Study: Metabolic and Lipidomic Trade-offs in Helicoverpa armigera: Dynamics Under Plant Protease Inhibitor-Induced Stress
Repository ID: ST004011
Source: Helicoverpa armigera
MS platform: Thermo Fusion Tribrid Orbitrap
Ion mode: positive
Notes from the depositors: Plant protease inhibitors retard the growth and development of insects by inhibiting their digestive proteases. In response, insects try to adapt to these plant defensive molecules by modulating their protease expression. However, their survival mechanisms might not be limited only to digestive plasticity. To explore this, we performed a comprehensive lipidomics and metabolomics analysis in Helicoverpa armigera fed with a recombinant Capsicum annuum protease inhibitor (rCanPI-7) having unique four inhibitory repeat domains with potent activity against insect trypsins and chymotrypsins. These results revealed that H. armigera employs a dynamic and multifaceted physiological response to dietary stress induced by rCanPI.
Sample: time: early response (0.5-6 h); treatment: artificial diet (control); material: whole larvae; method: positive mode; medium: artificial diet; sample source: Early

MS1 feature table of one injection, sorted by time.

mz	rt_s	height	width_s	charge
1020.108	139	3.8e5	17	-
1031.603	139	3.4e5	9	-
1042.137	139	2.2e5	12	-
546.280	139	2.2e5	32	-
570.356	139	1.9e5	17	-
999.085	139	1.6e5	17	-
523.877	141	6.9e5	14	-
516.839	141	6.1e5	14	-
1001.585	141	5.2e5	16	1
1043.631	141	4.1e5	9	-
1029.637	141	3.7e5	14	2
480.309	143	3.2e5	16	1
386.327	143	9.9e4	21	-
371.290	144	3.9e5	16	1
516.249	144	1.2e5	16	-
1042.091	144	1.1e5	25	-
614.449	144	1.1e5	9	-
886.592	148	9.8e5	11	1
1006.631	148	9.3e5	16	1
840.573	148	6.6e5	23	-
839.587	148	6.0e5	12	1
447.262	148	5.6e5	16	1
928.639	148	4.3e5	12	-
964.584	148	3.2e5	14	1
908.574	148	2.2e5	14	1
817.606	148	2.2e5	9	-
1006.136	148	2.1e5	12	1
263.237	148	1.6e5	17	-
675.446	148	1.5e5	16	-
393.283	148	1.0e5	7	-
498.379	148	1.0e5	16	-
478.327	148	1.0e5	14	-
842.580	148	9.3e4	21	-
318.300	148	7.1e4	28	-
1065.612	148	6.8e4	18	-
460.282	150	4.7e5	23	-
392.280	150	2.4e5	12	-
606.340	150	1.7e5	11	-
521.305	150	1.3e5	14	-
766.532	150	7.6e4	11	-
526.395	151	1.3e5	12	-
1017.630	151	9.9e4	9	-
454.364	151	8.5e4	11	-
366.336	151	7.6e4	14	-
431.235	151	5.7e4	12	-
1028.613	153	2.3e5	21	1
453.270	153	1.9e5	21	-
342.264	153	1.6e5	11	-
291.232	153	1.4e5	9	-
418.389	153	1.4e5	11	-
478.267	153	1.3e5	14	-
409.288	153	1.2e5	14	-
996.607	153	1.2e5	14	-
548.334	153	1.0e5	9	-
999.542	153	9.2e4	21	-
308.230	153	9.1e4	21	-
447.253	153	8.2e4	14	-
275.277	153	4.2e4	21	-
972.602	155	2.8e5	16	1
466.292	155	1.3e5	11	-
1053.128	155	7.9e4	11	-
332.316	155	6.5e4	16	-
1041.591	157	5.4e5	20	1
330.323	157	2.2e5	12	-
347.219	157	1.7e5	21	-
482.369	157	1.5e5	11	-
530.321	157	1.2e5	27	-
1050.595	157	1.2e5	7	-
678.479	157	9.1e4	11	-
577.367	157	8.0e4	9	-
410.410	157	6.5e4	21	-
849.670	159	7.2e5	12	1
355.284	159	4.9e5	20	1
546.355	159	4.3e5	23	1
307.227	159	3.3e5	25	-
841.576	159	3.2e5	23	-
914.610	159	3.1e5	12	1
545.329	159	1.5e5	25	-
590.245	159	1.4e5	23	-
542.297	159	1.3e5	11	-
1129.642	159	9.1e4	19	-
511.304	159	8.7e4	20	-
652.216	159	6.5e4	12	-
791.957	159	6.1e4	12	-
454.274	159	4.5e4	12	-
330.325	160	5.3e5	14	-
611.313	160	1.8e5	25	-
438.342	160	1.5e5	12	-
634.453	160	1.1e5	12	-
373.295	160	7.8e4	18	-
862.554	160	7.0e4	12	-
672.280	160	4.2e4	11	-
522.256	162	3.4e5	32	-
315.157	162	8.9e4	14	-
397.292	162	6.8e4	14	-
600.280	162	6.7e4	18	-
372.347	162	6.3e4	18	-
390.321	162	4.8e4	20	-
396.345	162	4.3e4	16	-
352.318	164	1.7e5	14	-
330.355	164	1.6e5	11	-
397.306	164	1.2e5	16	-
816.627	164	1.1e5	12	1
275.200	164	1.0e5	20	-
412.342	164	8.9e4	18	-
394.316	164	8.7e4	12	-
377.290	164	8.6e4	12	-
632.455	164	7.9e4	20	1
349.235	164	7.7e4	21	-
332.124	164	7.4e4	12	-
394.329	164	7.2e4	12	-
568.337	164	7.0e4	11	-
658.232	164	6.9e4	12	-
442.389	164	5.6e4	9	-
330.370	164	5.0e4	7	-
680.481	164	4.7e4	25	-
746.285	164	4.7e4	25	-
320.288	164	4.7e4	34	-
531.262	164	4.5e4	25	-
580.215	164	4.3e4	7	-
726.220	164	4.1e4	11	-
348.222	164	4.1e4	16	-
343.222	164	4.0e4	12	-
1026.599	164	4.0e4	23	-
429.089	164	3.8e4	27	-
838.558	166	6.3e5	18	1
507.272	166	4.6e5	14	1
411.251	166	2.2e5	18	1
316.285	166	1.1e5	16	-
590.427	166	9.7e4	12	-
525.253	166	8.6e4	18	-
329.209	166	7.1e4	7	-
702.537	166	5.9e4	30	-
303.309	166	5.9e4	14	-
1058.652	166	5.1e4	9	-
532.355	167	7.4e5	27	1
485.290	167	6.0e5	16	-
509.279	167	4.5e5	20	1
531.335	167	4.3e5	16	1
539.320	167	2.8e5	12	1
523.245	167	1.7e5	12	1
518.340	167	1.6e5	27	1
860.540	167	1.2e5	20	1
678.297	167	1.0e5	23	-
555.293	167	7.7e4	16	-
530.347	167	5.8e4	9	-
365.266	167	5.1e4	7	-
322.274	167	5.0e4	11	-
261.221	167	4.3e4	25	-
401.262	167	3.8e4	27	-
506.421	169	3.5e5	12	1
330.351	169	2.4e5	18	-
401.230	169	2.3e5	14	1
319.224	169	1.4e5	16	1
417.204	169	1.0e5	12	1
546.401	169	9.8e4	18	-
293.247	169	8.2e4	11	-
423.285	169	7.6e4	9	-
805.515	169	6.8e4	12	-
326.378	171	2.2e5	14	1
379.248	171	2.2e5	14	1
341.206	171	1.4e5	18	-
369.240	171	4.9e4	11	-
284.331	173	7.8e5	16	1
353.266	173	4.5e5	11	1
279.232	173	4.2e5	23	1
300.326	173	3.2e5	16	1
297.242	173	3.1e5	25	1
502.374	173	8.2e4	16	1
409.194	173	5.7e4	14	-
392.314	173	4.9e4	21	-
328.285	175	6.9e5	14	1
896.562	175	6.5e4	11	1
805.643	175	4.5e4	7	-
848.599	175	4.2e4	11	-
485.356	175	4.0e4	23	-
374.259	176	5.1e5	12	1
496.362	176	3.4e5	20	1
1037.655	176	2.7e5	11	1
496.368	176	2.2e5	13	-
836.540	176	2.1e5	12	1
973.626	176	1.5e5	12	1
313.274	176	1.3e5	20	1
496.374	176	1.2e5	13	-
995.608	176	1.1e5	9	-
493.078	176	9.8e4	11	-
499.635	176	9.6e4	9	-
825.669	176	9.3e4	11	1
272.258	176	9.0e4	18	-
496.380	176	8.0e4	14	-
1004.611	176	7.8e4	13	1
722.284	176	7.7e4	18	-
489.315	176	7.5e4	41	-
890.610	176	7.1e4	11	1
540.377	176	5.4e4	14	-
982.631	176	5.2e4	14	-
467.803	176	3.8e4	27	-
400.378	178	9.9e5	23	1
1013.655	178	7.4e5	11	1
991.673	178	3.8e5	11	1
